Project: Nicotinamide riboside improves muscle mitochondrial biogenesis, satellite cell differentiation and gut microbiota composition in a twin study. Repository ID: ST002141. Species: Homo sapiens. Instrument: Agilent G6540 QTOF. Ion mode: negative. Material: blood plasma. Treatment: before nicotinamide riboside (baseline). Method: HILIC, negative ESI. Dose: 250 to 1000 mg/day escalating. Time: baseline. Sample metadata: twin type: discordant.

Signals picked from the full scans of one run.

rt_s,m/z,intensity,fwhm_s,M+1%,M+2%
149,729.006,8.7e2,5,-,-
150,450.990,1.1e3,6,-,-
150,438.995,1.1e3,21,-,-
150,430.996,1.1e3,17,-,-
150,550.998,1.0e3,28,-,-
150,544.993,1.0e3,30,-,-
150,600.999,1.0e3,19,-,-
150,709.002,9.7e2,7,-,-
150,448.997,9.6e2,13,-,-
150,685.000,9.4e2,36,-,-
150,304.990,8.7e2,12,-,-
150,484.994,8.6e2,10,-,-
150,547.003,8.5e2,4,-,-
150,775.003,8.3e2,19,-,-
150,322.997,8.3e2,9,-,-
150,821.001,8.2e2,26,-,-
150,318.991,1.2e3,6,-,-
150,554.998,1.2e3,26,-,-
150,549.002,1.1e3,10,-,-
150,422.998,1.0e3,13,-,-
150,779.000,1.0e3,21,-,-
150,570.995,1.0e3,32,-,-
150,388.996,9.8e2,24,-,-
150,510.997,9.8e2,23,-,-
150,334.990,9.7e2,10,-,-
150,226.994,9.7e2,20,-,-
150,421.000,9.6e2,12,-,-
150,613.000,9.5e2,8,-,-
150,611.001,9.5e2,11,-,-
150,731.002,8.9e2,53,-,-
150,646.999,8.8e2,29,-,-
150,346.995,8.5e2,21,-,-
150,672.996,8.4e2,13,-,-
150,310.995,8.3e2,13,-,-
151,406.996,1.2e3,32,-,-
151,564.996,1.2e3,20,-,-
151,354.991,1.2e3,19,-,-
151,434.996,1.2e3,43,-,-
151,635.000,1.1e3,26,-,-
151,498.997,1.1e3,26,-,-
151,386.991,1.1e3,43,-,-
151,561.000,1.0e3,14,-,-
151,368.991,9.8e2,11,-,-
151,589.002,9.8e2,10,-,-
151,745.002,9.6e2,25,-,-
151,666.997,9.0e2,22,-,-
151,281.003,9.0e2,4,-,-
151,442.995,9.0e2,23,-,-
151,556.993,9.0e2,12,-,-
151,530.999,1.2e3,16,-,-
151,418.991,1.2e3,7,-,-
151,201.034,1.2e3,4,-,-
151,426.989,1.1e3,70,-,-
151,341.001,1.1e3,26,-,-
151,522.994,1.1e3,4,-,-
151,596.999,1.1e3,12,-,-
151,488.998,1.0e3,5,-,-
151,414.996,9.6e2,5,-,-
151,500.990,9.6e2,5,-,-
151,366.992,9.6e2,15,-,-
151,360.993,9.2e2,34,-,-
151,428.993,9.0e2,28,-,-
151,342.988,9.0e2,15,-,-
151,394.985,8.4e2,9,-,-
152,458.991,1.1e3,64,-,-
152,568.999,1.0e3,25,-,-
152,726.999,9.9e2,10,-,-
152,669.000,9.6e2,26,-,-
152,805.004,8.7e2,42,-,-
152,404.991,8.6e2,7,-,-
153,466.997,1.2e3,17,-,-
153,316.992,1.0e3,6,-,-
153,372.999,9.7e2,4,-,-
153,520.994,9.6e2,46,-,-
153,507.000,8.7e2,10,-,-
153,504.995,1.1e3,12,-,-
153,394.990,9.7e2,4,-,-
153,508.990,9.7e2,9,-,-
153,519.004,9.7e2,6,-,-
153,670.996,9.4e2,9,-,-
153,380.996,9.3e2,4,-,-
153,399.005,9.1e2,4,-,-
153,809.003,8.4e2,45,-,-
153,707.003,8.3e2,5,-,-
154,302.990,1.0e3,35,-,-
154,352.989,1.0e3,15,-,-
154,889.008,9.5e2,15,-,-
154,580.998,9.3e2,18,-,-
154,558.993,8.9e2,4,-,-
154,825.011,8.4e2,17,-,-
154,912.999,8.2e2,11,-,-
155,686.998,9.4e2,27,-,-
155,837.004,9.2e2,19,-,-
155,468.993,1.2e3,29,-,-
155,789.000,9.7e2,22,-,-
155,602.997,8.9e2,12,-,-
155,637.004,8.8e2,8,-,-
155,778.999,8.6e2,14,-,-
156,412.998,1.0e3,14,-,-
156,640.994,9.2e2,4,-,-
156,697.000,8.7e2,12,-,-
156,460.992,8.5e2,11,-,-
156,252.991,8.4e2,16,-,-
157,324.994,1.3e3,21,-,-
157,262.993,1.1e3,10,-,-
158,735.001,1.2e3,22,-,-
158,562.999,1.2e3,26,-,-
158,342.030,1.1e3,13,-,-
158,582.996,1.0e3,32,-,-
158,497.000,8.4e2,8,-,-
158,402.995,9.2e2,13,-,-
159,630.999,1.2e3,27,-,-
159,494.992,9.3e2,8,-,-
159,306.996,9.2e2,20,-,-
159,228.990,8.9e2,7,-,-
159,296.994,8.8e2,15,-,-
159,524.993,1.1e3,8,-,-
159,534.996,1.0e3,39,-,-
159,404.998,1.0e3,34,-,-
159,753.000,9.7e2,43,-,-
159,549.006,9.4e2,10,-,-
159,663.011,8.7e2,4,-,-
160,548.996,1.1e3,13,-,-
160,526.997,1.1e3,15,-,-
160,422.995,1.0e3,13,-,-
160,398.994,9.1e2,6,-,-
160,921.010,8.9e2,29,-,-
160,759.004,8.8e2,24,-,-
160,394.995,8.6e2,4,-,-
161,552.994,1.1e3,12,-,-
161,619.000,1.0e3,43,-,-
161,512.999,1.0e3,34,-,-
161,656.999,1.0e3,10,-,-
161,432.992,9.7e2,7,-,-
161,611.005,9.7e2,6,-,-
161,689.000,8.8e2,45,-,-
161,258.997,8.5e2,10,-,-
161,638.999,8.3e2,21,-,-
161,486.997,9.8e2,6,-,-
161,448.994,9.8e2,7,-,-
161,362.991,9.5e2,31,-,-
161,512.997,8.9e2,14,-,-
161,399.001,8.9e2,7,-,-
161,462.993,8.7e2,15,-,-
161,622.997,8.6e2,2,-,-
161,868.996,8.3e2,4,-,-
162,467.000,1.1e3,9,-,-
162,723.000,9.8e2,59,-,-
162,505.004,9.6e2,9,-,-
162,280.986,8.4e2,16,-,-
162,396.996,1.1e3,31,-,-
162,546.998,9.6e2,36,-,-
163,620.997,1.1e3,9,-,-
163,695.007,1.1e3,8,-,-
163,344.989,9.3e2,5,-,-
163,282.998,9.3e2,2,-,-
163,819.006,8.5e2,17,-,-
164,775.007,8.4e2,21,-,-
164,484.991,8.2e2,19,-,-
164,392.988,9.6e2,17,-,-
164,437.000,8.8e2,4,-,-
164,661.002,8.6e2,34,-,-
164,658.997,8.4e2,26,-,-
165,715.001,1.1e3,14,-,-
165,344.987,1.0e3,16,-,-
165,432.998,1.0e3,5,-,-
165,492.991,1.0e3,7,-,-
165,502.995,9.6e2,15,-,-
165,560.997,9.0e2,16,-,-
165,748.997,8.8e2,8,-,-
165,602.994,8.4e2,11,-,-
166,518.998,1.3e3,17,-,-
166,346.997,9.6e2,13,-,-
166,525.000,8.5e2,4,-,-
166,192.989,8.3e2,8,-,-
166,605.001,1.0e3,20,-,-
166,450.998,9.5e2,5,-,-
166,416.993,9.4e2,10,-,-
166,480.996,9.0e2,7,-,-
167,449.002,9.6e2,8,-,-
167,478.994,9.1e2,13,-,-
167,294.986,1.3e3,18,-,-
167,436.992,1.3e3,24,-,-
167,382.996,1.2e3,20,-,-
167,410.990,1.1e3,6,-,-
167,650.998,1.0e3,27,-,-
167,348.995,9.6e2,12,-,-
167,569.000,9.2e2,27,-,-
167,226.995,9.0e2,9,-,-
168,324.992,1.2e3,32,-,-
168,724.998,8.8e2,21,-,-
169,410.998,1.1e3,10,-,-
169,322.993,1.1e3,40,-,-
169,500.996,1.0e3,12,-,-
169,488.997,9.5e2,18,-,-
169,180.973,9.5e2,12,-,-
169,340.999,9.3e2,12,-,-
169,580.993,8.9e2,12,-,-
169,574.995,8.9e2,41,-,-
169,645.005,8.9e2,12,-,-
